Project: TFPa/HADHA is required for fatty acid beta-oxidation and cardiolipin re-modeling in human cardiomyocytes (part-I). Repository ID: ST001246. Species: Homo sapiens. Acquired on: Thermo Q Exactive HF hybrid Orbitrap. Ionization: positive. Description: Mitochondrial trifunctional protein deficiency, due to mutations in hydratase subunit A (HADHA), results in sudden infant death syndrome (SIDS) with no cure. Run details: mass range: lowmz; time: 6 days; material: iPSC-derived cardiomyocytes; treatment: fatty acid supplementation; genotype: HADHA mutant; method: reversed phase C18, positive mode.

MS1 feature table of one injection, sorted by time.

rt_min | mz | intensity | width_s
3.23 | 534.3707 | 3.5e5 | 2
3.23 | 576.4178 | 3.4e5 | 2
3.23 | 511.2945 | 2.3e5 | 2
3.24 | 381.2974 | 1.5e6 | 3
3.24 | 298.3103 | 3.5e5 | 2
3.24 | 579.2926 | 1.7e5 | 7
3.25 | 317.1148 | 3.6e5 | 9
3.25 | 125.1073 | 2.5e5 | 40
3.25 | 196.1591 | 1.9e5 | 8
3.25 | 210.0582 | 1.9e5 | 12
3.25 | 420.2895 | 4.9e5 | 3
3.25 | 187.0575 | 3.5e5 | 11
3.25 | 803.5429 | 1.6e5 | 8
3.26 | 188.0547 | 3.0e5 | 11
3.28 | 336.3260 | 3.4e5 | 2
3.28 | 124.0870 | 3.2e5 | 5
3.28 | 568.3785 | 3.1e5 | 3
3.28 | 211.1934 | 2.5e5 | 10
3.28 | 447.3827 | 2.4e5 | 2
3.28 | 225.2092 | 2.1e5 | 7
3.28 | 505.4728 | 1.9e6 | 2
3.28 | 691.4183 | 2.3e5 | 7
3.28 | 206.8938 | 2.0e5 | 9
3.28 | 489.4411 | 1.9e5 | 2
3.28 | 303.1470 | 1.9e5 | 9
3.30 | 429.2401 | 3.0e5 | 9
3.30 | 278.8933 | 1.6e5 | 7
3.31 | 130.1613 | 3.2e5 | 12
3.32 | 131.1623 | 1.5e6 | 11
3.32 | 196.1601 | 2.0e5 | 6
3.32 | 214.1013 | 8.0e5 | 21
3.33 | 944.9421 | 1.7e5 | 2
3.33 | 214.1477 | 1.7e5 | 6
3.34 | 221.3379 | 2.1e6 | 2
3.34 | 225.8450 | 1.5e6 | 2
3.34 | 225.6015 | 1.5e6 | 2
3.34 | 221.3448 | 1.2e6 | 2
3.34 | 221.5886 | 1.2e6 | 2
3.34 | 893.8809 | 9.8e5 | 2
3.34 | 225.8521 | 9.7e5 | 2
3.34 | 903.4804 | 7.5e5 | 2
3.34 | 221.5956 | 6.5e5 | 2
3.34 | 916.4085 | 6.5e5 | 3
3.34 | 1000.5033 | 5.9e5 | 2
3.34 | 870.3431 | 4.4e5 | 2
3.34 | 225.7196 | 3.5e5 | 2
3.34 | 944.4365 | 3.5e5 | 2
3.35 | 958.4564 | 1.1e6 | 2
3.35 | 929.4058 | 1.0e6 | 3
3.35 | 164.1362 | 3.5e5 | 130
3.35 | 943.4209 | 3.3e5 | 2
3.35 | 884.3594 | 1.8e5 | 2
3.36 | 547.4581 | 8.4e5 | 2
3.36 | 304.2132 | 2.9e5 | 2
3.36 | 907.8504 | 1.7e6 | 2
3.36 | 214.1052 | 3.1e5 | 9
3.36 | 617.5364 | 2.5e5 | 2
3.36 | 976.3398 | 1.7e5 | 3
3.37 | 965.3075 | 3.2e5 | 2
3.37 | 214.0703 | 2.0e5 | 8
3.38 | 381.2981 | 3.2e5 | 2
3.38 | 317.1148 | 2.7e5 | 2
3.38 | 515.4571 | 2.3e5 | 3
3.38 | 323.1964 | 1.7e5 | 2
3.40 | 490.4251 | 1.2e6 | 4
3.40 | 226.2165 | 1.9e5 | 4
3.40 | 659.4811 | 1.6e5 | 2
3.41 | 691.4182 | 1.2e6 | 4
3.41 | 637.9696 | 2.1e5 | 3
3.41 | 449.3366 | 1.8e5 | 3
3.41 | 167.0338 | 1.3e6 | 2
3.41 | 209.0807 | 9.6e5 | 3
3.41 | 798.5877 | 9.3e5 | 2
3.41 | 454.2928 | 8.1e5 | 3
3.41 | 191.0703 | 7.1e5 | 3
3.41 | 471.2249 | 6.7e5 | 2
3.41 | 121.0284 | 6.5e5 | 2
3.41 | 261.1483 | 5.6e5 | 2
3.41 | 505.4728 | 4.5e5 | 3
3.41 | 422.3258 | 3.6e5 | 3
3.41 | 615.4551 | 3.1e5 | 3
3.41 | 481.2537 | 2.8e5 | 2
3.41 | 520.4362 | 1.8e5 | 2
3.41 | 432.2380 | 1.8e5 | 4
3.42 | 503.4569 | 1.6e6 | 2
3.42 | 450.3576 | 1.3e6 | 3
3.42 | 450.3318 | 2.0e5 | 2
3.43 | 312.3261 | 3.0e5 | 2
3.43 | 138.0913 | 2.3e5 | 36
3.43 | 593.4412 | 2.1e5 | 4
3.44 | 160.0228 | 3.8e5 | 44
3.45 | 371.3154 | 8.4e5 | 3
3.45 | 416.3735 | 2.9e5 | 2
3.45 | 571.4282 | 2.9e5 | 2
3.45 | 388.3421 | 2.6e5 | 2
3.45 | 196.1591 | 1.7e5 | 9
3.45 | 471.3805 | 4.8e5 | 2
3.45 | 470.3729 | 2.9e5 | 2
3.46 | 636.4598 | 2.0e6 | 3
3.46 | 368.4249 | 6.7e5 | 3
